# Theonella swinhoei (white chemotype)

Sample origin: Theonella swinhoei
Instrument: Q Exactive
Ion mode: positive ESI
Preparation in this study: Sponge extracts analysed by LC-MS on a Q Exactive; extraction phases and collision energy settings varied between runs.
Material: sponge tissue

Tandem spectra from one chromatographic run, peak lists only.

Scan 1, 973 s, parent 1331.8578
strong (>30%): 481.3128 677.4231 678.4274
medium (5-30%): 482.3152 407.2026 363.1786 1207.5477
weak (<5%): 226.7992 267.1983

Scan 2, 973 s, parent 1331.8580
strong (>30%): 481.3135 677.4236
medium (5-30%): 678.4276 482.3170 363.1755 211.0942 1331.8617 830.4510 623.3174
weak (<5%): 873.5375

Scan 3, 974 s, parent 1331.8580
strong (>30%): 481.3138 677.4239 482.3196 678.4268
medium (5-30%): 679.4299 363.1762 281.1730
weak (<5%): 407.2048 1062.6389 873.5287

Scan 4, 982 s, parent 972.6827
strong (>30%): 283.2628 215.1282
medium (5-30%): 284.2667
weak (<5%): 197.1182 530.0247 89.0600 346.4021 784.3937 587.4962

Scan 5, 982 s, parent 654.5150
strong (>30%): 311.2938
medium (5-30%): 312.2985 89.0603
weak (<5%): 555.8240 391.1364 440.2310 220.2361 238.7752 178.2013 60.9392

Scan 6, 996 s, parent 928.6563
strong (>30%): 283.2634 215.1270
medium (5-30%): 284.2670 597.9644 488.1794 125.0962 92.8711 64.9445 127.8431
weak (<5%): 72.0891

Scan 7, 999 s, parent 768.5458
strong (>30%): 309.2784 73.0291 92.1052
medium (5-30%): 97.0283 531.7203 273.7263 150.1112

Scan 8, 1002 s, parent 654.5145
strong (>30%): 311.2940
medium (5-30%): 312.2982 89.0602 133.0860 336.6521
weak (<5%): 85.1015 275.9212 82.0854

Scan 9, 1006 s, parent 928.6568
strong (>30%): 283.2626 215.1279
medium (5-30%): 284.2669
weak (<5%): 655.5383 483.5790 216.1325 197.1171 328.1496 402.2278 251.8149

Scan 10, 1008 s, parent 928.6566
strong (>30%): 283.2628 215.1281
medium (5-30%): 284.2665 92.1129 216.1314
weak (<5%): 581.0848 286.8828 197.1172

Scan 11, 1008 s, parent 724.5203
strong (>30%): 309.2790 73.0292 310.2814
medium (5-30%): 89.0609 446.8186 177.1315

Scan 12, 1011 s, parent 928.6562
strong (>30%): 283.2630 215.1279 284.2656
medium (5-30%): 216.1316
weak (<5%): 570.1093 778.9801 87.8664

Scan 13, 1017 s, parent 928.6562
strong (>30%): 283.2629 215.1279
medium (5-30%): 284.2665 216.1316
weak (<5%): 125.0963 97.1016 109.1007 705.6063 624.1313 420.2236

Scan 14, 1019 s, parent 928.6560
strong (>30%): 283.2631 215.1279
medium (5-30%): 284.2663 125.0962 259.1537 216.1313
weak (<5%): 89.0604 97.1017 197.1173 95.0862

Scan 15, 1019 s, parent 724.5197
strong (>30%): 309.2787 73.0291
medium (5-30%): 310.2823
weak (<5%): 89.0601 161.0397

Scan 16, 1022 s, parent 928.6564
strong (>30%): 283.2630 215.1277 284.2663
medium (5-30%): 216.1318 92.1054 285.2703
weak (<5%): 97.1018 81.0706 259.1548 87.0446

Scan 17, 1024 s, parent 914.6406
strong (>30%): 309.2782 87.0446 310.2820
medium (5-30%): 92.1125 762.4682 435.1851 296.7013 341.8401 88.0475 67.0010

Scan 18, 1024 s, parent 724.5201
strong (>30%): 309.2785 73.0292
medium (5-30%): 310.2830 92.1056 576.6711 609.0986 582.4092 635.1252
weak (<5%): 414.3542 121.1018

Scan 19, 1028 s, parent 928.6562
strong (>30%): 283.2629 215.1278
medium (5-30%): 284.2666 97.1017 216.1308
weak (<5%): 92.1122 259.1546 125.0963 197.1171 285.2684

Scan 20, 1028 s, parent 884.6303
strong (>30%): 283.2634 215.1281
medium (5-30%): 284.2664 92.1051 647.0878
weak (<5%): 370.7514 64.0831 384.6991 438.7027 135.9874

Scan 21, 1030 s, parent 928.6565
strong (>30%): 283.2630 215.1278
medium (5-30%): 284.2663 259.1531 216.1311
weak (<5%): 89.0602 97.1016 125.0966 92.1052 197.1173

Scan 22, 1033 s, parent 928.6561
strong (>30%): 283.2631 215.1280
medium (5-30%): 284.2661 216.1311 259.1539
weak (<5%): 92.1044 97.1017 83.0861 125.0966 89.0601

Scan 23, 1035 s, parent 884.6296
strong (>30%): 283.2629 215.1280 284.2655
medium (5-30%): 285.2689 207.8447 89.0602 446.3525 780.9443
weak (<5%): 132.9151 108.9542

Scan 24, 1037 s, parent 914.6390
strong (>30%): 309.2786 87.0446
medium (5-30%): 310.2823
weak (<5%): 69.0707 89.0605 97.1013 83.0861 95.0860 173.1172 81.0704

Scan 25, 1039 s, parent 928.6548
strong (>30%): 283.2630 215.1278
medium (5-30%): 284.2667 216.1313
weak (<5%): 92.1052 97.1017 89.0602 259.1543 199.1332 285.2695

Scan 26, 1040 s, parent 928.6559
strong (>30%): 283.2631 215.1278
medium (5-30%): 284.2675
weak (<5%): 283.2935 216.1310 97.1017 197.1187 448.3386 287.8293 210.8965

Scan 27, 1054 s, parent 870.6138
strong (>30%): 309.2785 87.0447
medium (5-30%): 310.2827 92.1125
weak (<5%): 95.0861 109.1015 81.0706 89.0604 311.2875 69.0705

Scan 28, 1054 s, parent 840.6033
strong (>30%): 283.2628 215.1280
medium (5-30%): 284.2664 92.1127
weak (<5%): 197.1174 97.1019 758.1395 156.8119

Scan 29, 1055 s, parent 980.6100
strong (>30%): 445.2328 501.3037 502.3081 325.2731
medium (5-30%): 427.2239 92.1127 503.3073 446.2391 195.0033 146.9815

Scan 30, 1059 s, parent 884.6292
strong (>30%): 283.2629 215.1277 284.2658
medium (5-30%): 92.1126 216.1317
weak (<5%): 169.1242 117.9049 201.0888 709.7452 382.0307

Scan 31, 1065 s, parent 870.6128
strong (>30%): 309.2789 87.0446
medium (5-30%): 310.2817
weak (<5%): 755.0419 173.1174 69.0707 536.5142 526.2596 89.0607 197.8433

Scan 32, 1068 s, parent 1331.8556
strong (>30%): 481.3134 677.4239
medium (5-30%): 678.4241 482.3166
weak (<5%): 873.5220 463.2993 543.2516 393.1879 596.7117 126.0746

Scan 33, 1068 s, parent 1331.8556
strong (>30%): 481.3137 677.4241
medium (5-30%): 678.4282 482.3157 679.4236 92.1052
weak (<5%): 393.1907 463.3037 363.1770 483.3187

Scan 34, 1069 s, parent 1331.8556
strong (>30%): 481.3140 677.4230 678.4248 482.3164
medium (5-30%): 679.4225
weak (<5%): 483.3183 875.5283 605.2287 463.3033

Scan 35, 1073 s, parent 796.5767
strong (>30%): 283.2630 215.1272
medium (5-30%): 284.2655 89.0601 754.9093 623.3274 564.2540 318.1463 294.0596 407.8794

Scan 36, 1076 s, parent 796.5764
strong (>30%): 283.2632 215.1276
medium (5-30%): 284.2671 92.1056 216.1320
weak (<5%): 73.0292 243.1152 83.0864 125.0966 730.7100

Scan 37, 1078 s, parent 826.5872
strong (>30%): 87.0447 309.2788
medium (5-30%): 310.2821 92.1128
weak (<5%): 83.0862 89.0603 95.0862 335.6732 742.1434 120.8602

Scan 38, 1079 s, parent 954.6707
strong (>30%): 309.2787 215.1275
medium (5-30%): 310.2830 216.1305 95.0861

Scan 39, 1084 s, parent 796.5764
strong (>30%): 283.2631 215.1277
medium (5-30%): 284.2667
weak (<5%): 283.2937 283.2319 259.1547 197.1179 216.1309 125.0971 97.1016

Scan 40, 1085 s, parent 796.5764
strong (>30%): 283.2634 215.1276 284.2666
medium (5-30%): 216.1317 83.0862
weak (<5%): 755.0244 125.0968 278.7421 89.0605 251.0862

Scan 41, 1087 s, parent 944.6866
strong (>30%): 283.2628 187.1330
medium (5-30%): 284.2658 169.1221 819.8223 89.0602 543.7569 281.1271 441.7784 573.5587

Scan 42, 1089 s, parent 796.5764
strong (>30%): 283.2632 215.1279
medium (5-30%): 284.2664
weak (<5%): 216.1308 259.1539 125.0960 754.6309 197.1178 73.0291 89.0602

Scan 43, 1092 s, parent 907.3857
strong (>30%): 465.1878
medium (5-30%): 466.1939 309.2796 83.0493
weak (<5%): 597.8448 754.7177 707.0397 173.1823 206.1892 221.0761

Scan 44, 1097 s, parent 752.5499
strong (>30%): 283.2630 215.1285
medium (5-30%): 284.2659 73.0293
weak (<5%): 458.9416 382.0684 593.3647 125.0967 101.8590 87.8852

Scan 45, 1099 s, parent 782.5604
strong (>30%): 309.2787 87.0447
medium (5-30%): 310.2816
weak (<5%): 89.0605 59.0499 69.0707 81.0706 173.1176 95.0861 97.1016

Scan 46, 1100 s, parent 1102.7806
strong (>30%): 309.2789 187.1335 169.1221
medium (5-30%): 310.2819 818.6428 107.0868 259.7854 354.3841 126.0270 190.8101

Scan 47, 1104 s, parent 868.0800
strong (>30%): 309.2784
medium (5-30%): 310.2818 215.1275 614.2542 199.1323 859.7314 197.1180 351.6642 173.1642 262.0707

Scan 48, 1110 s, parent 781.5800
strong (>30%): 309.2791
medium (5-30%): 468.1848 720.8342 490.9460 327.1754 215.0775 150.0970 114.1191

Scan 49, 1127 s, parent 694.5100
strong (>30%): 309.2785
medium (5-30%): 310.2823
weak (<5%): 109.1020 289.1717 584.9701 280.8350 449.9475 283.2631 140.0840

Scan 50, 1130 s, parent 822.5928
strong (>30%): 149.0233 309.2789 215.1276
medium (5-30%): 69.0707 310.2812 235.0963 321.1704 167.0337 217.0862 150.0269

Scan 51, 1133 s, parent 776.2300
strong (>30%): 91.0580 285.0108 299.0621 359.0282
medium (5-30%): 73.0475 225.0429 167.0555 92.1055 355.0706 286.0091

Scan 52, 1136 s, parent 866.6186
strong (>30%): 309.2784 215.1277
medium (5-30%): 310.2828 97.1016
weak (<5%): 216.1311 95.0858 83.0860 125.0958 67.0551 89.0603

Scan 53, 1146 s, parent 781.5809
strong (>30%): 309.2790 310.2821 215.1284
medium (5-30%): 216.1314 311.2871 128.0834 305.7517
weak (<5%): 262.8282 197.1162 146.8253

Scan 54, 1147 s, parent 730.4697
strong (>30%): 283.2632
medium (5-30%): 199.1332 309.2776 284.2668 174.8604 118.1314 252.1230 120.1501

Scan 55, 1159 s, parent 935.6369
strong (>30%): 479.3120
medium (5-30%): 480.3170 781.5166 383.3623 481.3237 890.7425 754.9780 397.7519 67.0030

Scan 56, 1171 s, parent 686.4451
strong (>30%): 283.2630 199.1327
medium (5-30%): 284.2660 133.0862 583.4601 309.2784 482.2631 109.1015 213.9544

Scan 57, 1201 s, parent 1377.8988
strong (>30%): 513.3394 709.4494 495.3287
medium (5-30%): 691.4393 710.4515 514.3417 496.3302 363.1756 692.4366
weak (<5%): 1075.6531

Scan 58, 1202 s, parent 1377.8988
strong (>30%): 513.3391 709.4496 495.3279 514.3441 710.4476
medium (5-30%): 691.4363 692.4401 496.3336 407.2067 841.8885

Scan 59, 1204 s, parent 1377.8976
strong (>30%): 513.3403 709.4492 514.3436 710.4520 495.3299
medium (5-30%): 496.3326 691.4371 692.4370 711.4611
weak (<5%): 515.3495

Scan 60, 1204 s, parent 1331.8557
strong (>30%): 481.3131 677.4212
medium (5-30%): 482.3163 678.4252 958.7045 487.9893 218.7534
weak (<5%): 177.1837

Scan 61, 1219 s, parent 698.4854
strong (>30%): 309.2787 199.1332
medium (5-30%): 310.2826 235.0952 109.1012 149.0233 283.2633 449.2198 249.9058 238.7469

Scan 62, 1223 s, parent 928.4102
strong (>30%): 149.0233 191.1067 105.0340 235.0970 69.0707
medium (5-30%): 92.1044 150.0269 123.0441 192.1102 199.0763

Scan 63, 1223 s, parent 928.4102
strong (>30%): 149.0232 191.1068 105.0341 69.0707
medium (5-30%): 235.0961 92.1051 192.1106 321.1706 123.0443 754.3630

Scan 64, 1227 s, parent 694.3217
strong (>30%): 105.0340 191.1067 149.0234 69.0707 217.0856
medium (5-30%): 253.1072 235.0967 321.1708 123.0441 192.1100

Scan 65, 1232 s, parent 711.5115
strong (>30%): 309.2784 199.1327
medium (5-30%): 310.2827 311.2959 239.1647 711.5021 682.4855 245.9279 109.1017 184.9472

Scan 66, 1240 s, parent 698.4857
strong (>30%): 199.1331 309.2786
medium (5-30%): 109.1019 310.2819 133.0860 200.1363 283.2642
weak (<5%): 100.9612

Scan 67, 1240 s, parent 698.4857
strong (>30%): 199.1328 309.2790 310.2830 109.1016
medium (5-30%): 200.1365 283.2643 383.1805 476.1643 485.1985 183.0689

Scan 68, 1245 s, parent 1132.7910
strong (>30%): 283.2624 199.1329
medium (5-30%): 284.2664 92.1127 597.4938 89.0601 780.9465 747.0892 572.9451

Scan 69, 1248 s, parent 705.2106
strong (>30%): 91.0580 285.0099 299.0626
medium (5-30%): 73.0476 225.0435 300.0627 286.0097 167.0555 301.0594 287.0062

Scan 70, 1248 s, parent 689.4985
strong (>30%): 309.2789 199.1325
medium (5-30%): 310.2826 133.0861 109.1018 200.1366
weak (<5%): 222.0989 311.2888 121.1018 120.8750

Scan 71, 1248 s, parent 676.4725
strong (>30%): 199.1329 309.2790
medium (5-30%): 310.2822 109.1017 200.1360
weak (<5%): 133.0862 95.0861 151.9705 155.1058 632.5355

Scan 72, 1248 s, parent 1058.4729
strong (>30%): 149.0234
medium (5-30%): 321.1696 235.0964 253.1071 217.0857 167.0344 831.7126 751.0414 150.0270 288.8733

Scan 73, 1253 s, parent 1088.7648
strong (>30%): 283.2630 199.1330
medium (5-30%): 284.2671 109.1018 200.1361 868.2018

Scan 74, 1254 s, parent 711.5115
strong (>30%): 309.2788 311.2928
medium (5-30%): 239.1643 199.1327 133.0859 310.2823
weak (<5%): 312.2970 135.1164 119.0873 150.9685

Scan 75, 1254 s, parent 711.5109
strong (>30%): 309.2790
medium (5-30%): 311.2933 199.1326 239.1640 310.2832 109.1013 312.2986 200.1364
weak (<5%): 147.1165 297.2892

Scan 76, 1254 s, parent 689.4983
strong (>30%): 309.2787 199.1326
medium (5-30%): 310.2815 239.1628 283.2644 109.1014 599.3647 463.9732 549.6094 539.4506

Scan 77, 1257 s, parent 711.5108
strong (>30%): 309.2793 199.1329
medium (5-30%): 311.2938 310.2817 239.1649 109.1011 133.0860 238.0530 189.0483
weak (<5%): 149.1324

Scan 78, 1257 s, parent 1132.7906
strong (>30%): 283.2629 199.1328
medium (5-30%): 109.1015 284.2659 92.1129 768.5204 1055.0029 200.1368
weak (<5%): 356.2196 233.0306

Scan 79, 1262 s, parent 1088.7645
strong (>30%): 283.2627 199.1328
medium (5-30%): 284.2666 109.1015 200.1368 92.1126
weak (<5%): 955.8550 835.8486 563.5202 77.8908

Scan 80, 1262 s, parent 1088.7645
strong (>30%): 283.2632 199.1330
medium (5-30%): 284.2666 216.1235 109.1015 200.1361 309.2792
weak (<5%): 89.0603 95.0858 171.1375

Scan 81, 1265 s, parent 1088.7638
strong (>30%): 283.2629 199.1330
medium (5-30%): 284.2661 109.1013 200.1364
weak (<5%): 309.2786 216.1236 89.0603 81.0710 772.0114

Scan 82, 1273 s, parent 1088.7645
strong (>30%): 283.2630 199.1331
medium (5-30%): 284.2660 109.1016 200.1361 309.2788
weak (<5%): 89.0604 81.0706 171.1382 83.0860

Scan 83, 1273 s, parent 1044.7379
strong (>30%): 283.2632 199.1330
medium (5-30%): 284.2666 109.1017 200.1359 309.2780 216.1237
weak (<5%): 283.2319 92.1125 73.0295

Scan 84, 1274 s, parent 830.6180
strong (>30%): 311.2937
medium (5-30%): 89.0603 312.2977 92.1126 448.5222 620.5058
weak (<5%): 133.0856 82.9426 67.9097

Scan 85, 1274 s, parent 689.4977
strong (>30%): 309.2780
medium (5-30%): 199.1325 310.2807 109.1014 133.0860 239.1632
weak (<5%): 383.4645 423.7670 467.4659 153.8505

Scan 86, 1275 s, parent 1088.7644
strong (>30%): 283.2633 199.1330 284.2664
medium (5-30%): 200.1368
weak (<5%): 109.1017 285.2698 449.2424 262.7327 351.9708 316.8857

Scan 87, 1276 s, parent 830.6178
strong (>30%): 311.2941
medium (5-30%): 312.2985 89.0602
weak (<5%): 295.9179 282.1822 696.8856 515.1500 261.1180 301.7950 241.2648

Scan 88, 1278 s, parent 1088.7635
strong (>30%): 283.2628 199.1328
medium (5-30%): 284.2667 109.1014 200.1361
weak (<5%): 513.0387 466.0421 201.2261 84.9460

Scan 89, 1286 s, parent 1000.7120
strong (>30%): 283.2631 199.1330
medium (5-30%): 284.2662 200.1364 109.1015
weak (<5%): 309.2776 287.9238 215.0489 248.7216

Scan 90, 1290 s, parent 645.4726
strong (>30%): 586.5200 309.2794 587.5233
medium (5-30%): 199.1327 588.5087 133.0855 310.2816 93.0706
weak (<5%): 557.3460 95.0862

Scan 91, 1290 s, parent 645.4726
strong (>30%): 586.5203 309.2789 587.5226
medium (5-30%): 199.1332 239.1644 588.5174 310.2824 534.7349 121.1012
weak (<5%): 95.0861

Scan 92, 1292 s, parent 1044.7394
strong (>30%): 283.2631 199.1329
medium (5-30%): 284.2662 200.1364 109.1015
weak (<5%): 73.0291 95.0861 814.3872 83.0861 81.0702

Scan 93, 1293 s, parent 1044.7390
strong (>30%): 283.2628 199.1328 284.2664
medium (5-30%): 200.1359 109.1014
weak (<5%): 285.2709 264.0431 73.0289 89.0602 135.0111

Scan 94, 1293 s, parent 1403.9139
strong (>30%): 495.3292 691.4417
medium (5-30%): 673.4651 496.3318 674.4640 353.2285 754.0093 1246.9746
weak (<5%): 776.4619 735.4561

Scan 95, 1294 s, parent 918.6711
strong (>30%): 311.2941
medium (5-30%): 89.0603 312.2968
weak (<5%): 133.0863 780.9641 555.4005 237.1661 82.0755 64.8891

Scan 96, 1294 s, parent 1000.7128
strong (>30%): 283.2632 199.1328
medium (5-30%): 284.2664 309.2784 109.1020
weak (<5%): 200.1366 73.0296 343.3542 361.1010 632.4187

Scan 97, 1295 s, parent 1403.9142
strong (>30%): 495.3292 496.3306
medium (5-30%): 673.4626 691.4366 674.4677 692.4407
weak (<5%): 609.6767 476.1721 295.1898 586.7042

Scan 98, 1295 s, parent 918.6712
strong (>30%): 311.2947
medium (5-30%): 312.2982 89.0605 92.1049 868.8077 472.5470 765.2716 808.0175 264.8240
weak (<5%): 282.9776

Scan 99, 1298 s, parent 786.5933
strong (>30%): 311.2940
medium (5-30%): 312.2976 89.0603 184.0735
weak (<5%): 133.0858 109.9404 693.2718 107.9206 526.5935 103.9285

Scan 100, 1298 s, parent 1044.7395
strong (>30%): 283.2633 199.1331
medium (5-30%): 284.2671 309.2789 215.1285 200.1361 109.1015 864.7458
weak (<5%): 81.0700 837.6680
